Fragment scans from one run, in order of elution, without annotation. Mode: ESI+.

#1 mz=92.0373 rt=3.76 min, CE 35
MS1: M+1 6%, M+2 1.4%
strong (>30%): 52.019
medium (5-30%): 56.075 60.056 65.027 66.022 84.013 92.037

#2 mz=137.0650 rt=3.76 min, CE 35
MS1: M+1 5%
strong (>30%): 137.065
weak (<5%): 120.039

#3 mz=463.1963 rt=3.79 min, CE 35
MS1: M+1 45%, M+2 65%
strong (>30%): 212.095
weak (<5%): 123.011

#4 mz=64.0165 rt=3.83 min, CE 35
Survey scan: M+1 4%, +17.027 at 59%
strong (>30%): 52.210 52.450 52.792 53.006 54.859 64.019

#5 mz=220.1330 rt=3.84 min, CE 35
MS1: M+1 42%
strong (>30%): 161.096
medium (5-30%): 164.107 203.106
weak (<5%): 220.133

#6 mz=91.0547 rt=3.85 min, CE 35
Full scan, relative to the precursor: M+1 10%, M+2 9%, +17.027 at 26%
strong (>30%): 91.055
medium (5-30%): 65.039
weak (<5%): 70.045 70.075 73.085

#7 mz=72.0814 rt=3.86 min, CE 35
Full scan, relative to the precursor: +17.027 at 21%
strong (>30%): 72.081
medium (5-30%): 55.055 57.058
weak (<5%): 56.050

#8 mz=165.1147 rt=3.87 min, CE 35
strong (>30%): 121.065 165.115
medium (5-30%): 58.066
weak (<5%): 93.070 101.025

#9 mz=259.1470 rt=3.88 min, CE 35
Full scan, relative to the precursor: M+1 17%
strong (>30%): 175.112 189.089 203.107 217.159 231.174
medium (5-30%): 65.059 129.061 133.101 183.117 203.179

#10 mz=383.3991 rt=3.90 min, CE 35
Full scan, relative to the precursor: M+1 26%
strong (>30%): 193.134 313.176
medium (5-30%): 87.876 191.981 237.803 359.958 364.865

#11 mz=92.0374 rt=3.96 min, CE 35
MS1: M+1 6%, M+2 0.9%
strong (>30%): 52.019
medium (5-30%): 62.087 65.027 87.870 92.037

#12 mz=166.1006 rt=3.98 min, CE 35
strong (>30%): 121.065

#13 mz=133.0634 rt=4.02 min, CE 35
strong (>30%): 51.855 55.656 64.394 64.785 88.022 97.294

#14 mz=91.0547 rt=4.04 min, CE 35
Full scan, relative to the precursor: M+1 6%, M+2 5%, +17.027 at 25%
strong (>30%): 91.055
medium (5-30%): 65.039
weak (<5%): 73.085 84.016

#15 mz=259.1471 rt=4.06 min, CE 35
strong (>30%): 57.071 161.096 217.159 231.174
medium (5-30%): 96.927 128.889 171.117 175.111 176.018 193.881 203.179

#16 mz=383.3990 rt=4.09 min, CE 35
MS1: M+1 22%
strong (>30%): 193.133 218.118
medium (5-30%): 60.949 115.145 127.874 145.086 168.830 218.105 313.176 319.214 365.866

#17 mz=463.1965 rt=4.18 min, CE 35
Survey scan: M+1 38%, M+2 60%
strong (>30%): 212.095
weak (<5%): 139.961 222.269 224.182 225.863 272.241 327.900 434.891 435.236

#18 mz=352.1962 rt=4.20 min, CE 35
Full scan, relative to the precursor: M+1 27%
strong (>30%): 50.963 56.928 81.070 85.029 87.045 87.952 88.030 95.086 99.892 101.060 117.055 131.070 194.829 226.913 228.100 267.016 328.146

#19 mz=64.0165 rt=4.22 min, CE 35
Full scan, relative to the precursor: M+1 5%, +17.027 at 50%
strong (>30%): 50.478 53.294 55.192 64.019

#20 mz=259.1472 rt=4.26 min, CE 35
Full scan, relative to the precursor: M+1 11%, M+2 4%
strong (>30%): 157.101 175.112 203.178 217.159 221.021 231.174
medium (5-30%): 56.992 76.907 78.045 79.988 123.081 161.923 179.175 188.185 189.164 199.148 207.214 241.159

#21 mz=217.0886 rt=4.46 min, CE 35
strong (>30%): 57.071 85.029 87.045 95.050 96.053 115.076 142.997 144.000 150.113 155.070 160.023 161.026 161.096 173.081 209.102

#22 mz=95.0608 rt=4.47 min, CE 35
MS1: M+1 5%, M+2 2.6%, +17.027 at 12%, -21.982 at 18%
strong (>30%): 72.029 95.061
medium (5-30%): 53.998 54.035 67.055 68.050 81.034

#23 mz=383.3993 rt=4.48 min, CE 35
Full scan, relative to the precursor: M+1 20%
strong (>30%): 193.134 234.077
medium (5-30%): 51.958 144.993 145.086 159.863 313.177 338.225 365.207 365.866 381.294

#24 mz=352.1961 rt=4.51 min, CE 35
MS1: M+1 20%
strong (>30%): 83.086 85.029 87.045 95.086 117.055 130.172 131.070 218.067 218.080 226.917 335.293 337.836
medium (5-30%): 99.120 350.682

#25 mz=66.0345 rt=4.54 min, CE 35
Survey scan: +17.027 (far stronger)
strong (>30%): 66.035
weak (<5%): 52.391 56.953 59.822

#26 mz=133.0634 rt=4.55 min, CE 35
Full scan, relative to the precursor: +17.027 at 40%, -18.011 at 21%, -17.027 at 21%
strong (>30%): 54.034 66.094 96.075 105.070 109.949

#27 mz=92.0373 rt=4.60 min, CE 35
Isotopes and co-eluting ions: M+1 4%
strong (>30%): 52.019
medium (5-30%): 65.027 66.022 92.037

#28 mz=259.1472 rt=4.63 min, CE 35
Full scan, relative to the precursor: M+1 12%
strong (>30%): 217.159
medium (5-30%): 57.071 65.958 115.939 171.116 189.127 189.164 191.122 231.174 253.972

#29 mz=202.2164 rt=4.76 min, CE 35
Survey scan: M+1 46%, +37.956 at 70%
strong (>30%): 202.216
medium (5-30%): 57.071 64.919 65.945 73.962 78.954 86.053 184.076

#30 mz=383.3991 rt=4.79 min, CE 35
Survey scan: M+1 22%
strong (>30%): 144.993 193.134 234.077
medium (5-30%): 141.154 145.086 205.994 226.907 313.175 342.081 365.868

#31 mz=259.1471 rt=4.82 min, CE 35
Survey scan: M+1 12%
strong (>30%): 216.032 216.044 217.159
medium (5-30%): 50.935 57.071 91.871 98.092 102.057 161.096 164.970 189.164 213.164 231.174

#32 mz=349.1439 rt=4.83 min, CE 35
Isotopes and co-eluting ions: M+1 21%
strong (>30%): 52.017 54.073 68.002 73.902 86.915 119.125 136.062 172.883 226.923 319.776

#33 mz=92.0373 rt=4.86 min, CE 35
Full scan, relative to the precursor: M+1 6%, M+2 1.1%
strong (>30%): 52.019
medium (5-30%): 65.027 66.022 92.037

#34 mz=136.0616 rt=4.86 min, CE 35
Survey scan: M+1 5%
strong (>30%): 136.062
weak (<5%): 119.035

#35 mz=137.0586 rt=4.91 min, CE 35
strong (>30%): 137.059
weak (<5%): 94.040 110.035 120.039

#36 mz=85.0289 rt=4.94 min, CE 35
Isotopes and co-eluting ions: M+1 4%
strong (>30%): 85.029
medium (5-30%): 57.034 58.066
weak (<5%): 61.888 68.050

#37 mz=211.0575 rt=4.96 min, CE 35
strong (>30%): 67.055 81.071 95.086 98.985 109.102 175.148 183.113 211.057
medium (5-30%): 57.071 127.875 193.079 204.122

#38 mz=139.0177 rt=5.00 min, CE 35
strong (>30%): 56.966 111.056 121.040 121.942
medium (5-30%): 70.093 106.126

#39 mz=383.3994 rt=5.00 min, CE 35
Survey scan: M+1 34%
strong (>30%): 193.134 217.172 234.077 313.175
medium (5-30%): 72.068 130.969 147.155 165.139 224.981 364.867 365.206

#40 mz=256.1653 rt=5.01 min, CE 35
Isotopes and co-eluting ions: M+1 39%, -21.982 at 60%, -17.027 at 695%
strong (>30%): 57.071 76.017 81.070 88.076 128.903 166.974 200.990 212.033 220.183 220.195 239.138

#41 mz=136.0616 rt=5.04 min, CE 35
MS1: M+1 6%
strong (>30%): 136.062
weak (<5%): 119.035

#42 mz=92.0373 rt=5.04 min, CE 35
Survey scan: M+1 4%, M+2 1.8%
strong (>30%): 52.019
medium (5-30%): 65.027 67.057 67.896 92.037

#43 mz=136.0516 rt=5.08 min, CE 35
strong (>30%): 94.040 119.035

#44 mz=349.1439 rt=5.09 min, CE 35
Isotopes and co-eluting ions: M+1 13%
strong (>30%): 136.062 214.090 217.255
medium (5-30%): 67.883 76.038 94.908 147.925 170.971 179.060 186.056 188.075 217.268 301.352

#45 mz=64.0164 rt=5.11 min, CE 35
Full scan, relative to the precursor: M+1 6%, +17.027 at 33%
strong (>30%): 60.658 64.019

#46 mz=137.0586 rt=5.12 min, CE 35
strong (>30%): 137.059
weak (<5%): 95.044 120.039

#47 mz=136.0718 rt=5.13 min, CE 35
strong (>30%): 94.041 119.035

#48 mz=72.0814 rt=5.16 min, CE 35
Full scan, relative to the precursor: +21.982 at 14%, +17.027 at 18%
strong (>30%): 72.081
medium (5-30%): 55.055 57.058
weak (<5%): 52.006 53.039 56.050 58.054

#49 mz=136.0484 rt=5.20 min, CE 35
strong (>30%): 119.035
medium (5-30%): 94.040

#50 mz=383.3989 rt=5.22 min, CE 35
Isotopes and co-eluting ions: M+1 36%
strong (>30%): 193.133 313.175
medium (5-30%): 105.867 153.116 156.154 165.138 193.142 245.302 248.873 364.866 365.207

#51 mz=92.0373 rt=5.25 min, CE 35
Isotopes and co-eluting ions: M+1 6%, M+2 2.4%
strong (>30%): 52.019
medium (5-30%): 55.918 56.016 58.015 64.958 65.027 66.022 67.924 73.944 92.037

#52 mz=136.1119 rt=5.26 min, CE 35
strong (>30%): 119.035 136.112

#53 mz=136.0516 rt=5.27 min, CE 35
strong (>30%): 94.040 119.035

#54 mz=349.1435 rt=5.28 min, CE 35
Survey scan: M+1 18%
strong (>30%): 136.062 214.090 218.884 218.897
medium (5-30%): 52.068 79.991 80.068 80.096 128.954 152.987 193.011 293.687

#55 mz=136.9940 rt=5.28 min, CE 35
strong (>30%): 136.994
medium (5-30%): 95.044 120.039 121.971

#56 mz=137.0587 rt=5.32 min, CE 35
strong (>30%): 137.059
medium (5-30%): 120.039
weak (<5%): 121.971

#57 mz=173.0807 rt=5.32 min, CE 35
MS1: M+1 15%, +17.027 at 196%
strong (>30%): 85.029

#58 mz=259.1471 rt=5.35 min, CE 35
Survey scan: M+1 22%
strong (>30%): 80.029 133.101 175.112 189.164 217.159 231.174
medium (5-30%): 89.912 92.011 148.823 195.771 241.157

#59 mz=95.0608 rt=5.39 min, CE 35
strong (>30%): 72.028 95.061
medium (5-30%): 53.998 54.035 67.055 68.050 81.034

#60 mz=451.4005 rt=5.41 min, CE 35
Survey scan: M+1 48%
strong (>30%): 114.066 218.948
medium (5-30%): 52.980 90.106 91.862 127.924 176.901 187.109 252.186 430.388

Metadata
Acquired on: Q Exactive
Material: standard mix of compounds in water
Run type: standard
Method: HILIC positive mode DDA
Sample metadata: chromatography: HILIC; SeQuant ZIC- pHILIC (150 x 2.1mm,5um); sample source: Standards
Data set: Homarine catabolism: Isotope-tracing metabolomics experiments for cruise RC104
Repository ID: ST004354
